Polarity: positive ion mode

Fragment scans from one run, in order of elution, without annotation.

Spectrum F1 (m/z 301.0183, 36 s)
mz 151.043 intensity 6
mz 170.072 intensity 7
mz 185.084 intensity 17
mz 186.088 intensity 59
mz 187.096 intensity 5
mz 204.023 intensity 7
mz 219.048 intensity 4
mz 221.059 intensity 100
mz 222.060 intensity 12
mz 223.058 intensity 32
mz 224.056 intensity 7
mz 225.060 intensity 4
mz 299.111 intensity 9
mz 299.145 intensity 7

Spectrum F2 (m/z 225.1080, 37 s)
mz 112.037 intensity 4
mz 123.003 intensity 4
mz 125.059 intensity 4
mz 134.098 intensity 4
mz 135.079 intensity 5
mz 139.002 intensity 6
mz 139.076 intensity 9
mz 149.089 intensity 4
mz 155.033 intensity 4
mz 163.098 intensity 5
mz 165.086 intensity 11
mz 166.067 intensity 4
mz 167.039 intensity 6
mz 167.973 intensity 5
mz 169.021 intensity 7
mz 178.047 intensity 5
mz 178.088 intensity 6
mz 179.068 intensity 5
mz 180.054 intensity 4
mz 196.060 intensity 6
mz 202.068 intensity 7
mz 206.082 intensity 9
mz 206.148 intensity 4
mz 207.067 intensity 10
mz 207.137 intensity 8
mz 218.087 intensity 8
mz 219.053 intensity 5
mz 225.108 intensity 100

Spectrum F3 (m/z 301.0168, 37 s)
mz 185.080 intensity 11
mz 186.090 intensity 31
mz 204.032 intensity 7
mz 219.047 intensity 5
mz 221.059 intensity 100
mz 222.063 intensity 11
mz 223.056 intensity 19
mz 265.106 intensity 4
mz 299.128 intensity 4
mz 301.017 intensity 8

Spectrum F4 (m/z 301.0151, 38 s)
mz 159.079 intensity 4
mz 185.085 intensity 14
mz 186.090 intensity 18
mz 204.030 intensity 5
mz 221.059 intensity 100
mz 222.058 intensity 16
mz 223.056 intensity 23
mz 299.145 intensity 10
mz 301.015 intensity 22

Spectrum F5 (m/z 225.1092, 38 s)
mz 95.050 intensity 7
mz 121.065 intensity 5
mz 145.042 intensity 7
mz 147.118 intensity 12
mz 153.057 intensity 10
mz 162.058 intensity 8
mz 166.094 intensity 5
mz 169.045 intensity 7
mz 180.074 intensity 9
mz 181.013 intensity 7
mz 186.103 intensity 13
mz 189.043 intensity 7
mz 197.046 intensity 7
mz 206.037 intensity 13
mz 208.133 intensity 9
mz 209.079 intensity 10
mz 209.162 intensity 6
mz 223.128 intensity 8
mz 225.110 intensity 100

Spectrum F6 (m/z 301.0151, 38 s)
mz 123.045 intensity 5
mz 135.049 intensity 4
mz 157.078 intensity 5
mz 158.080 intensity 6
mz 162.060 intensity 5
mz 162.081 intensity 4
mz 181.043 intensity 5
mz 185.085 intensity 31
mz 186.090 intensity 46
mz 187.025 intensity 6
mz 204.032 intensity 11
mz 206.124 intensity 5
mz 219.052 intensity 7
mz 221.059 intensity 100
mz 222.061 intensity 11
mz 223.057 intensity 22
mz 239.051 intensity 4
mz 245.090 intensity 5
mz 247.045 intensity 4
mz 299.103 intensity 5
mz 299.151 intensity 5

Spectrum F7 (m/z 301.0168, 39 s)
mz 108.064 intensity 8
mz 147.043 intensity 5
mz 152.062 intensity 6
mz 164.071 intensity 4
mz 169.062 intensity 4
mz 181.042 intensity 6
mz 183.041 intensity 5
mz 185.080 intensity 43
mz 186.090 intensity 37
mz 203.131 intensity 6
mz 204.034 intensity 5
mz 206.030 intensity 5
mz 214.114 intensity 5
mz 219.042 intensity 7
mz 220.009 intensity 5
mz 221.058 intensity 100
mz 222.063 intensity 30
mz 223.057 intensity 19
mz 255.012 intensity 4
mz 283.135 intensity 4
mz 299.132 intensity 5
mz 299.162 intensity 9
mz 301.021 intensity 16

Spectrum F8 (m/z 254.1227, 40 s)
mz 97.065 intensity 11
mz 98.985 intensity 4
mz 101.037 intensity 4
mz 107.048 intensity 6
mz 111.045 intensity 10
mz 121.039 intensity 13
mz 121.100 intensity 7
mz 122.047 intensity 7
mz 132.041 intensity 5
mz 148.073 intensity 6
mz 159.072 intensity 8
mz 165.049 intensity 4
mz 195.066 intensity 5
mz 197.045 intensity 6
mz 217.093 intensity 6
mz 219.054 intensity 5
mz 221.060 intensity 5
mz 235.106 intensity 100
mz 236.108 intensity 10
mz 237.119 intensity 13

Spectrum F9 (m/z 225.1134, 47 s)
mz 141.951 intensity 8
mz 148.055 intensity 5
mz 149.094 intensity 6
mz 150.084 intensity 8
mz 154.074 intensity 8
mz 158.118 intensity 4
mz 159.992 intensity 7
mz 165.062 intensity 4
mz 167.030 intensity 6
mz 167.117 intensity 7
mz 179.057 intensity 6
mz 180.076 intensity 4
mz 180.086 intensity 5
mz 181.098 intensity 6
mz 199.070 intensity 7
mz 205.992 intensity 5
mz 206.074 intensity 6
mz 207.101 intensity 5
mz 215.095 intensity 6
mz 221.990 intensity 4
mz 225.112 intensity 100

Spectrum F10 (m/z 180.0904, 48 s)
mz 79.053 intensity 6
mz 107.082 intensity 4
mz 111.046 intensity 5
mz 118.034 intensity 8
mz 119.038 intensity 7
mz 130.103 intensity 7
mz 131.994 intensity 8
mz 133.051 intensity 6
mz 135.096 intensity 9
mz 143.109 intensity 6
mz 146.041 intensity 11
mz 147.042 intensity 6
mz 155.038 intensity 8
mz 161.118 intensity 8
mz 162.106 intensity 11
mz 164.113 intensity 9
mz 164.900 intensity 7
mz 171.085 intensity 100
mz 171.804 intensity 9
mz 171.999 intensity 5
mz 180.093 intensity 34

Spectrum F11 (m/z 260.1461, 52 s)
mz 96.031 intensity 5
mz 125.098 intensity 11
mz 135.081 intensity 8
mz 143.106 intensity 26
mz 144.061 intensity 18
mz 151.037 intensity 6
mz 151.068 intensity 6
mz 152.074 intensity 6
mz 154.089 intensity 6
mz 171.087 intensity 49
mz 175.030 intensity 10
mz 179.081 intensity 12
mz 180.091 intensity 100
mz 181.043 intensity 6
mz 181.063 intensity 7
mz 183.097 intensity 6
mz 192.069 intensity 6
mz 199.063 intensity 9
mz 200.062 intensity 10
mz 203.080 intensity 13
mz 215.053 intensity 5
mz 219.050 intensity 6
mz 219.096 intensity 7
mz 227.093 intensity 6
mz 231.049 intensity 6
mz 231.072 intensity 5
mz 235.081 intensity 8
mz 241.103 intensity 8

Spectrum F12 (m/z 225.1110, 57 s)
mz 85.072 intensity 5
mz 95.050 intensity 6
mz 111.095 intensity 5
mz 113.060 intensity 4
mz 114.084 intensity 11
mz 127.072 intensity 5
mz 131.089 intensity 5
mz 137.020 intensity 4
mz 146.106 intensity 5
mz 147.071 intensity 4
mz 150.066 intensity 7
mz 159.067 intensity 6
mz 160.082 intensity 6
mz 173.087 intensity 7
mz 181.082 intensity 3
mz 185.010 intensity 4
mz 185.059 intensity 6
mz 186.085 intensity 5
mz 195.056 intensity 6
mz 206.052 intensity 7
mz 209.089 intensity 4
mz 223.049 intensity 5
mz 225.110 intensity 100

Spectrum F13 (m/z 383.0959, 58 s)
mz 118.064 intensity 6
mz 133.050 intensity 9
mz 135.022 intensity 6
mz 143.067 intensity 5
mz 163.058 intensity 7
mz 183.104 intensity 22
mz 185.041 intensity 6
mz 197.079 intensity 9
mz 198.162 intensity 5
mz 200.058 intensity 6
mz 201.107 intensity 12
mz 206.044 intensity 7
mz 207.065 intensity 6
mz 209.078 intensity 7
mz 223.091 intensity 9
mz 225.110 intensity 100
mz 226.109 intensity 19
mz 227.088 intensity 7
mz 231.035 intensity 5
mz 238.061 intensity 5
mz 239.088 intensity 6
mz 273.124 intensity 6
mz 277.120 intensity 6
mz 297.086 intensity 7
mz 365.081 intensity 7
mz 381.130 intensity 10
mz 381.171 intensity 8
mz 383.094 intensity 72

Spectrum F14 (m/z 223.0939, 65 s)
mz 81.079 intensity 4
mz 85.032 intensity 5
mz 101.088 intensity 3
mz 113.051 intensity 5
mz 116.049 intensity 3
mz 130.085 intensity 5
mz 133.003 intensity 3
mz 136.075 intensity 4
mz 151.078 intensity 3
mz 163.042 intensity 3
mz 163.115 intensity 3
mz 165.050 intensity 4
mz 173.030 intensity 6
mz 179.029 intensity 4
mz 179.082 intensity 4
mz 183.066 intensity 3
mz 200.986 intensity 3
mz 204.023 intensity 5
mz 205.083 intensity 3
mz 205.106 intensity 4
mz 207.034 intensity 3
mz 207.059 intensity 4
mz 207.116 intensity 3
mz 207.140 intensity 3
mz 213.045 intensity 4
mz 213.085 intensity 8
mz 219.053 intensity 3
mz 223.096 intensity 100

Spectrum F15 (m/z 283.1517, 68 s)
mz 83.049 intensity 10
mz 114.055 intensity 7
mz 119.084 intensity 9
mz 127.073 intensity 9
mz 140.074 intensity 6
mz 153.086 intensity 8
mz 175.075 intensity 9
mz 179.036 intensity 7
mz 179.103 intensity 7
mz 183.096 intensity 9
mz 191.067 intensity 10
mz 197.018 intensity 7
mz 209.117 intensity 9
mz 213.082 intensity 5
mz 214.073 intensity 10
mz 223.096 intensity 15
mz 225.114 intensity 6
mz 261.081 intensity 10
mz 283.151 intensity 100

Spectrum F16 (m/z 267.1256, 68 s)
mz 101.059 intensity 100
mz 125.060 intensity 56
mz 133.084 intensity 44
mz 135.003 intensity 60
mz 147.117 intensity 47
mz 162.796 intensity 40
mz 172.063 intensity 79
mz 181.069 intensity 44
mz 194.023 intensity 72
mz 195.027 intensity 65
mz 204.050 intensity 74
mz 221.085 intensity 47
mz 224.123 intensity 37
mz 243.020 intensity 40

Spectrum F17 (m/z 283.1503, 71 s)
mz 77.036 intensity 9
mz 85.065 intensity 7
mz 151.052 intensity 6
mz 153.055 intensity 7
mz 154.057 intensity 11
mz 159.064 intensity 8
mz 159.093 intensity 7
mz 163.062 intensity 8
mz 169.080 intensity 7
mz 177.089 intensity 6
mz 190.997 intensity 7
mz 194.065 intensity 9
mz 195.106 intensity 12
mz 197.051 intensity 12
mz 221.091 intensity 9
mz 223.102 intensity 9
mz 225.053 intensity 6
mz 235.176 intensity 9
mz 239.082 intensity 9
mz 255.057 intensity 9
mz 265.115 intensity 14
mz 265.145 intensity 8
mz 266.167 intensity 6
mz 267.101 intensity 7
mz 283.151 intensity 100

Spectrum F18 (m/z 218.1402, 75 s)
mz 99.042 intensity 11
mz 120.080 intensity 6
mz 123.083 intensity 5
mz 136.085 intensity 7
mz 137.094 intensity 5
mz 141.095 intensity 5
mz 153.082 intensity 4
mz 155.105 intensity 12
mz 156.112 intensity 5
mz 159.033 intensity 8
mz 163.077 intensity 4
mz 165.092 intensity 15
mz 171.055 intensity 5
mz 181.124 intensity 5
mz 183.100 intensity 100
mz 185.007 intensity 4
mz 185.110 intensity 5
mz 187.079 intensity 6
mz 191.065 intensity 9
mz 199.084 intensity 4
mz 204.118 intensity 5
mz 215.016 intensity 4

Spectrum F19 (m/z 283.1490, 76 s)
mz 81.073 intensity 7
mz 113.057 intensity 8
mz 114.089 intensity 6
mz 140.071 intensity 9
mz 143.104 intensity 10
mz 172.040 intensity 7
mz 174.064 intensity 8
mz 188.105 intensity 8
mz 189.095 intensity 10
mz 195.031 intensity 6
mz 206.066 intensity 7
mz 219.061 intensity 6
mz 221.093 intensity 6
mz 222.059 intensity 7
mz 223.100 intensity 12
mz 228.108 intensity 12
mz 229.091 intensity 9
mz 233.056 intensity 7
mz 239.068 intensity 8
mz 243.056 intensity 5
mz 246.113 intensity 6
mz 257.068 intensity 11
mz 257.112 intensity 7
mz 266.113 intensity 7
mz 267.047 intensity 7
mz 277.062 intensity 6
mz 281.133 intensity 11
mz 283.153 intensity 100

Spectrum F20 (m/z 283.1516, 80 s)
mz 109.100 intensity 5
mz 125.053 intensity 6
mz 143.110 intensity 8
mz 147.118 intensity 8
mz 153.094 intensity 7
mz 156.092 intensity 7
mz 157.102 intensity 7
mz 167.066 intensity 8
mz 168.999 intensity 9
mz 171.116 intensity 6
mz 176.950 intensity 6
mz 185.012 intensity 5
mz 190.076 intensity 5
mz 190.094 intensity 8
mz 217.037 intensity 5
mz 217.073 intensity 5
mz 223.092 intensity 5
mz 224.101 intensity 11
mz 236.138 intensity 5
mz 237.027 intensity 5
mz 241.027 intensity 6
mz 243.018 intensity 6
mz 255.980 intensity 5
mz 265.138 intensity 6
mz 275.080 intensity 5
mz 280.800 intensity 5
mz 281.145 intensity 8
mz 283.152 intensity 100

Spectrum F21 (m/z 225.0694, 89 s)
mz 93.065 intensity 63
mz 99.081 intensity 56
mz 107.085 intensity 52
mz 123.043 intensity 54
mz 132.998 intensity 35
mz 135.078 intensity 37
mz 136.929 intensity 40
mz 151.037 intensity 100
mz 152.069 intensity 52
mz 158.042 intensity 63
mz 174.108 intensity 42
mz 175.032 intensity 50
mz 183.033 intensity 58
mz 191.002 intensity 52
mz 191.107 intensity 52
mz 197.013 intensity 40
mz 198.079 intensity 48
mz 199.088 intensity 56
mz 206.003 intensity 44
mz 206.117 intensity 35
mz 207.066 intensity 37
mz 207.132 intensity 35
mz 208.056 intensity 52
mz 209.115 intensity 54
mz 215.010 intensity 54
mz 220.183 intensity 44
mz 223.090 intensity 37

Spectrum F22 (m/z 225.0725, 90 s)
mz 129.089 intensity 34
mz 136.125 intensity 47
mz 138.041 intensity 60
mz 151.079 intensity 45
mz 160.996 intensity 45
mz 161.098 intensity 83
mz 169.051 intensity 48
mz 172.938 intensity 33
mz 179.104 intensity 43
mz 181.086 intensity 38
mz 207.076 intensity 29
mz 207.108 intensity 100
mz 207.137 intensity 36
mz 223.083 intensity 52

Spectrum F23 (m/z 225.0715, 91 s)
mz 95.050 intensity 14
mz 109.062 intensity 17
mz 119.100 intensity 11
mz 125.091 intensity 17
mz 133.104 intensity 12
mz 140.108 intensity 13
mz 165.058 intensity 11
mz 171.077 intensity 13
mz 174.056 intensity 18
mz 185.005 intensity 16
mz 188.068 intensity 10
mz 190.046 intensity 21
mz 191.071 intensity 24
mz 196.050 intensity 12
mz 197.020 intensity 15
mz 200.948 intensity 10
mz 206.058 intensity 10
mz 206.074 intensity 16
mz 206.991 intensity 11
mz 207.033 intensity 17
mz 207.107 intensity 18
mz 207.147 intensity 15
mz 209.115 intensity 14
mz 219.082 intensity 17
mz 222.196 intensity 11
mz 223.089 intensity 36
mz 223.110 intensity 14
mz 225.075 intensity 100

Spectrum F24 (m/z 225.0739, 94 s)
mz 95.085 intensity 38
mz 99.048 intensity 26
mz 112.073 intensity 27
mz 121.037 intensity 26
mz 122.033 intensity 28
mz 124.956 intensity 24
mz 137.083 intensity 20
mz 141.098 intensity 24
mz 149.093 intensity 21
mz 163.008 intensity 32
mz 165.005 intensity 24
mz 166.094 intensity 28
mz 167.080 intensity 30
mz 169.052 intensity 32
mz 170.035 intensity 34
mz 171.026 intensity 27
mz 182.123 intensity 27
mz 195.004 intensity 29
mz 199.027 intensity 27
mz 201.978 intensity 29
mz 209.139 intensity 35
mz 210.049 intensity 41
mz 219.057 intensity 43
mz 223.094 intensity 27
mz 225.077 intensity 100

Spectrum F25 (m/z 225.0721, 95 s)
mz 117.062 intensity 23
mz 123.123 intensity 34
mz 125.055 intensity 31
mz 127.070 intensity 21
mz 135.115 intensity 20
mz 137.103 intensity 38
mz 143.103 intensity 26
mz 147.047 intensity 25
mz 151.039 intensity 34
mz 151.074 intensity 52
mz 155.059 intensity 33
mz 164.073 intensity 18
mz 165.123 intensity 24
mz 167.071 intensity 25
mz 178.052 intensity 21
mz 181.065 intensity 27
mz 183.026 intensity 33
mz 183.931 intensity 33
mz 189.063 intensity 25
mz 190.956 intensity 23
mz 208.062 intensity 31
mz 209.164 intensity 31
mz 223.101 intensity 18
mz 225.073 intensity 100

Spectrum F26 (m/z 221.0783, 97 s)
mz 111.078 intensity 25
mz 120.037 intensity 23
mz 120.082 intensity 29
mz 123.050 intensity 27
mz 158.998 intensity 19
mz 163.104 intensity 25
mz 167.060 intensity 33
mz 167.106 intensity 38
mz 170.059 intensity 52
mz 181.075 intensity 35
mz 185.109 intensity 33
mz 187.047 intensity 48
mz 190.094 intensity 55
mz 209.049 intensity 44
mz 211.093 intensity 27
mz 221.079 intensity 100

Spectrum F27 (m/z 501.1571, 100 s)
mz 115.081 intensity 7
mz 167.091 intensity 8
mz 168.953 intensity 8
mz 174.004 intensity 10
mz 179.037 intensity 8
mz 197.040 intensity 8
mz 206.045 intensity 8
mz 223.098 intensity 8
mz 271.090 intensity 11
mz 285.164 intensity 27
mz 297.097 intensity 13
mz 299.109 intensity 13
mz 299.154 intensity 8
mz 301.058 intensity 9
mz 301.167 intensity 8
mz 303.086 intensity 9
mz 303.141 intensity 7
mz 341.060 intensity 8
mz 345.117 intensity 15
mz 346.132 intensity 7
mz 351.037 intensity 8
mz 375.057 intensity 8
mz 409.028 intensity 8
mz 459.160 intensity 8
mz 483.138 intensity 10
mz 499.125 intensity 9
mz 499.234 intensity 10
mz 501.160 intensity 100

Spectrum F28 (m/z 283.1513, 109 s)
mz 89.062 intensity 6
mz 95.050 intensity 6
mz 99.043 intensity 5
mz 130.053 intensity 8
mz 135.005 intensity 7
mz 143.106 intensity 7
mz 153.057 intensity 7
mz 155.074 intensity 6
mz 166.071 intensity 6
mz 167.068 intensity 6
mz 169.037 intensity 5
mz 185.056 intensity 5
mz 187.041 intensity 8
mz 191.002 intensity 8
mz 191.074 intensity 7
mz 205.117 intensity 5
mz 213.090 intensity 6
mz 222.155 intensity 5
mz 223.095 intensity 8
mz 241.019 intensity 6
mz 247.122 intensity 5
mz 249.113 intensity 6
mz 264.169 intensity 6
mz 265.140 intensity 13
mz 266.149 intensity 11
mz 267.062 intensity 5
mz 273.121 intensity 8
mz 283.150 intensity 100

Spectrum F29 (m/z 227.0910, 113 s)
mz 107.087 intensity 7
mz 123.062 intensity 6
mz 127.110 intensity 18
mz 139.041 intensity 8
mz 140.081 intensity 7
mz 151.072 intensity 9
mz 153.089 intensity 7
mz 162.076 intensity 6
mz 167.077 intensity 6
mz 167.101 intensity 19
mz 168.080 intensity 7
mz 173.141 intensity 7
mz 178.084 intensity 8
mz 184.069 intensity 9
mz 186.810 intensity 11
mz 191.069 intensity 7
mz 191.100 intensity 6
mz 192.058 intensity 7
mz 195.065 intensity 9
mz 199.114 intensity 7
mz 200.175 intensity 6
mz 203.049 intensity 7
mz 207.084 intensity 10
mz 209.083 intensity 13
mz 209.121 intensity 8
mz 210.988 intensity 7
mz 216.065 intensity 8
mz 227.090 intensity 100

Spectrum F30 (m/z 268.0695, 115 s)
mz 93.072 intensity 51
mz 97.041 intensity 66
mz 109.068 intensity 55
mz 109.103 intensity 51
mz 123.084 intensity 51
mz 125.056 intensity 100
mz 137.095 intensity 79
mz 144.000 intensity 51
mz 147.083 intensity 55
mz 153.054 intensity 43
mz 157.987 intensity 51
mz 163.115 intensity 47
mz 171.035 intensity 55
mz 181.047 intensity 79
mz 182.028 intensity 51
mz 185.077 intensity 57
mz 188.118 intensity 51
mz 189.017 intensity 94
mz 191.133 intensity 43
mz 209.112 intensity 92
mz 221.082 intensity 53
mz 227.089 intensity 62
mz 229.030 intensity 68
mz 235.054 intensity 49
mz 242.956 intensity 47
mz 249.082 intensity 79
mz 249.108 intensity 70
mz 250.109 intensity 70
